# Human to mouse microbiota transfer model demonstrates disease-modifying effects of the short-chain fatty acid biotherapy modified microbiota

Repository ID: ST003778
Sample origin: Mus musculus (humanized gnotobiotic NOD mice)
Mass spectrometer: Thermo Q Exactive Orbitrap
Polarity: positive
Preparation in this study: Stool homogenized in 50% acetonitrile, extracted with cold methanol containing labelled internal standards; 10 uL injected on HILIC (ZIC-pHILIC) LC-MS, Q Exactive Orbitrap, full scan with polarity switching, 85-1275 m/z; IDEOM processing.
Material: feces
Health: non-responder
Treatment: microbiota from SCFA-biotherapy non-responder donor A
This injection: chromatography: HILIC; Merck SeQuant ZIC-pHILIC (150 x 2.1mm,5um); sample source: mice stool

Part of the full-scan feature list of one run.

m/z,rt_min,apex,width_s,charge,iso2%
339.1547,10.82,6.7e6,29,-,-
137.0461,10.84,5.0e7,15,-,-
216.0873,10.84,2.1e7,25,-,-
130.0866,10.85,5.2e7,15,1,-
218.1027,10.85,1.3e7,41,-,-
274.1404,10.87,3.4e7,20,1,-
269.0885,10.87,3.3e7,15,-,-
291.0705,10.88,7.6e6,15,-,-
301.0898,10.90,9.6e6,44,1,-
196.1087,10.90,9.5e6,17,-,-
152.0571,10.91,9.3e6,16,-,-
268.1044,10.91,7.6e6,18,-,-
217.1186,10.91,6.8e6,24,1,-
307.1406,10.93,5.2e7,17,1,-
301.1518,10.96,1.2e7,36,1,-
399.1759,10.97,6.7e6,25,-,-
198.0768,10.99,2.1e7,24,1,-
132.1022,11.05,6.5e7,17,1,-
139.1194,11.06,1.1e7,16,-,-
258.1090,11.08,8.7e6,35,-,-
161.0925,11.09,1.9e7,16,1,-
173.0926,11.14,1.4e7,15,1,-
236.0923,11.14,1.4e7,17,1,-
176.0923,11.14,5.6e6,17,-,-
213.1239,11.14,5.6e6,115,-,-
139.0505,11.15,4.0e7,21,1,-
280.1399,11.15,1.3e7,44,-,-
202.1081,11.18,5.5e6,48,-,-
118.0865,11.20,2.2e8,16,1,-
289.1399,11.20,1.6e8,17,1,2
311.1218,11.20,4.6e7,18,1,-
260.1131,11.23,8.0e6,39,-,-
160.0972,11.23,7.5e6,18,-,-
219.1345,11.25,8.6e6,15,1,-
160.0609,11.28,9.2e6,22,-,-
154.0502,11.29,1.6e7,13,1,-
144.1023,11.29,8.1e6,19,1,-
212.0931,11.34,7.0e7,15,1,-
277.0899,11.34,1.3e7,21,-,-
133.0321,11.34,1.2e7,15,-,-
150.0587,11.35,6.6e7,14,1,5
170.0817,11.37,6.6e7,15,1,-
261.1813,11.37,1.1e7,15,1,-
228.0872,11.37,7.4e6,28,1,-
156.0725,11.37,5.6e6,13,-,-
174.1130,11.40,2.2e7,15,1,-
157.0612,11.43,1.9e7,15,1,-
236.1498,11.46,1.4e7,15,1,-
302.1359,11.46,1.2e7,38,-,-
327.1678,11.47,1.3e7,37,1,-
331.2345,11.47,5.8e6,37,-,-
111.0442,11.49,9.5e6,21,-,-
188.0923,11.53,2.0e7,37,1,-
187.1084,11.58,1.5e7,24,-,-
174.0767,11.58,6.7e6,17,-,-
175.0719,11.58,6.3e6,23,-,-
186.1131,11.59,2.4e7,15,1,-
258.1817,11.59,1.4e7,14,1,-
205.0980,11.59,1.1e7,17,-,-
218.1289,11.59,8.7e6,18,-,-
345.1779,11.61,9.5e6,17,1,-
204.1348,11.64,1.3e7,17,-,-
261.1449,11.64,7.8e6,22,1,-
222.0978,11.64,6.7e6,19,-,-
189.1239,11.66,1.5e8,15,1,1
204.0873,11.66,1.2e7,20,-,-
130.0501,11.66,9.7e6,16,-,-
244.0798,11.66,6.3e6,19,-,-
200.1039,11.67,8.7e6,27,-,-
198.0767,11.69,7.8e7,15,1,1
162.1129,11.69,1.9e7,15,-,-
251.1031,11.69,6.8e6,17,-,-
229.0689,11.70,1.2e7,28,1,-
260.1248,11.72,5.5e6,41,-,-
259.1405,11.78,1.0e7,16,1,-
330.1162,11.78,6.5e6,54,-,-
276.1560,11.79,5.8e7,17,1,2
288.1081,11.79,2.3e7,43,-,-
341.2074,11.81,9.1e6,16,-,-
206.1028,11.84,7.7e6,44,-,-
247.1293,11.85,5.8e6,32,-,-
244.0932,11.87,8.6e6,16,1,-
132.1134,11.94,6.3e7,67,1,-
288.2036,11.94,1.8e7,32,-,-
258.1340,11.94,7.1e6,17,-,-
198.0879,11.94,6.2e6,15,-,-
216.0873,11.96,3.8e7,17,1,-
230.1030,12.00,1.8e7,15,1,-
232.1186,12.02,7.6e6,31,1,-
104.0708,12.05,2.0e7,15,1,-
184.0611,12.07,5.9e7,35,1,-
242.1029,12.08,2.3e7,18,1,-
290.1239,12.08,9.6e6,21,-,-
318.1305,12.10,8.3e6,28,-,-
175.1083,12.10,7.8e6,15,1,-
330.1546,12.10,7.7e6,48,-,-
187.0720,12.11,5.5e6,16,-,-
260.1973,12.13,1.1e7,30,1,-
303.1191,12.16,6.7e6,29,-,-
239.1396,12.17,2.7e7,17,-,-
172.1085,12.17,7.8e6,15,-,-
296.0994,12.19,1.6e7,22,1,-
278.1240,12.19,1.4e7,25,-,-
130.0866,12.22,7.8e7,15,1,-
406.1019,12.25,9.6e6,56,1,-
335.1607,12.26,1.5e7,15,1,-
200.0924,12.28,2.4e7,15,1,-
190.1080,12.34,9.2e6,25,-,-
124.1003,12.34,8.4e6,16,-,-
292.1033,12.34,6.3e6,66,-,-
254.1503,12.34,5.6e6,15,-,-
118.0865,12.37,7.9e7,16,1,-
162.0765,12.37,6.3e6,25,-,-
409.1819,12.41,7.3e6,17,-,-
274.0926,12.43,1.7e8,28,-,-
314.0850,12.43,5.8e7,33,1,-
189.1239,12.43,1.7e7,14,1,-
202.0714,12.43,7.3e6,17,-,-
218.1141,12.44,3.5e7,18,1,-
238.0715,12.44,7.8e6,47,-,-
216.1236,12.46,6.3e6,16,-,-
275.0962,12.49,2.1e7,33,-,-
202.0828,12.49,7.0e6,20,-,-
270.0975,12.51,2.2e7,44,-,-
182.0930,12.51,2.0e7,19,1,-
240.1235,12.51,1.4e7,15,-,-
258.1338,12.51,1.4e7,17,-,-
255.1344,12.51,6.3e6,15,-,-
230.1138,12.52,6.0e7,18,1,-
146.1179,12.52,2.6e7,14,1,-
258.0974,12.52,1.0e7,25,-,-
343.1627,12.52,6.0e6,19,1,73
208.1185,12.54,5.6e6,23,-,-
218.1028,12.57,1.1e7,32,-,-
316.1012,12.57,8.5e6,25,1,-
294.1189,12.58,2.2e7,32,1,-
327.1166,12.58,8.6e6,28,-,-
302.1359,12.58,6.4e6,21,1,-
407.1663,12.60,9.6e6,13,-,-
386.1663,12.60,6.2e6,27,1,-
116.0557,12.61,6.4e6,5,-,-
162.1128,12.64,5.5e7,15,1,-
196.0974,12.64,2.1e7,14,1,-
116.0708,12.66,8.6e8,15,1,-
305.1346,12.66,1.3e7,45,-,-
122.0846,12.67,3.1e7,16,-,-
286.1282,12.67,1.6e7,21,-,-
170.0928,12.67,1.4e7,16,1,-
273.1448,12.67,9.7e6,19,-,-
428.1415,12.69,1.2e7,23,1,-
178.1078,12.69,7.4e6,16,-,-
255.1070,12.69,5.4e6,42,-,-
254.1027,12.73,3.9e7,44,-,-
361.1723,12.73,1.7e7,35,-,-
156.0771,12.76,1.7e7,15,1,-
158.0928,12.76,1.7e7,15,1,-
275.1238,12.76,9.1e6,17,-,-
190.1443,12.78,2.5e7,13,1,-
174.0766,12.78,1.4e7,35,-,-
256.0819,12.79,7.6e7,16,1,2
220.1184,12.79,1.3e7,35,-,-
203.0532,12.79,6.8e6,18,-,-
124.0395,12.81,1.5e7,16,1,-
180.0871,12.81,6.2e6,18,-,-
242.1140,12.81,5.6e6,19,-,-
272.1132,12.84,4.6e7,16,1,-
233.1135,12.88,6.5e6,22,-,-
192.0872,12.90,6.8e6,23,-,-
164.0922,12.91,2.0e7,17,1,-
128.9537,12.91,9.2e6,76,-,-
264.1084,12.91,9.1e6,38,-,-
328.1152,12.91,7.4e6,18,1,-
160.1335,12.95,1.1e9,13,1,-
492.1695,12.95,8.1e6,20,-,-
290.1360,12.96,9.4e6,38,-,-
204.0873,12.99,1.2e7,42,-,-
160.1107,12.99,1.2e7,8,-,-
206.1028,12.99,9.5e6,33,-,-
160.1595,12.99,8.3e6,5,-,-
160.1515,12.99,7.2e6,9,-,-
146.1179,13.01,9.9e7,12,1,-
160.1197,13.01,8.7e6,13,-,-
165.0550,13.01,6.1e6,18,-,-
205.0824,13.02,1.2e7,20,-,-
470.1877,13.02,5.5e6,43,-,-
182.0817,13.04,4.8e7,17,1,-
146.0815,13.05,3.0e7,16,1,-
134.0814,13.05,2.1e7,15,1,22
218.1393,13.05,6.4e6,25,-,-
276.1196,13.10,3.4e7,28,1,-
175.1083,13.17,1.0e7,20,1,-
281.1502,13.17,8.3e6,15,-,-
347.0954,13.17,5.9e6,97,1,-
260.1491,13.17,5.7e6,18,-,-
166.0537,13.20,1.5e7,18,-,-
274.1880,13.20,1.3e7,18,1,-
258.1093,13.25,6.5e6,22,-,-
176.0923,13.32,6.1e7,17,1,1
320.1460,13.32,8.9e6,43,-,-
337.1375,13.32,7.4e6,18,-,-
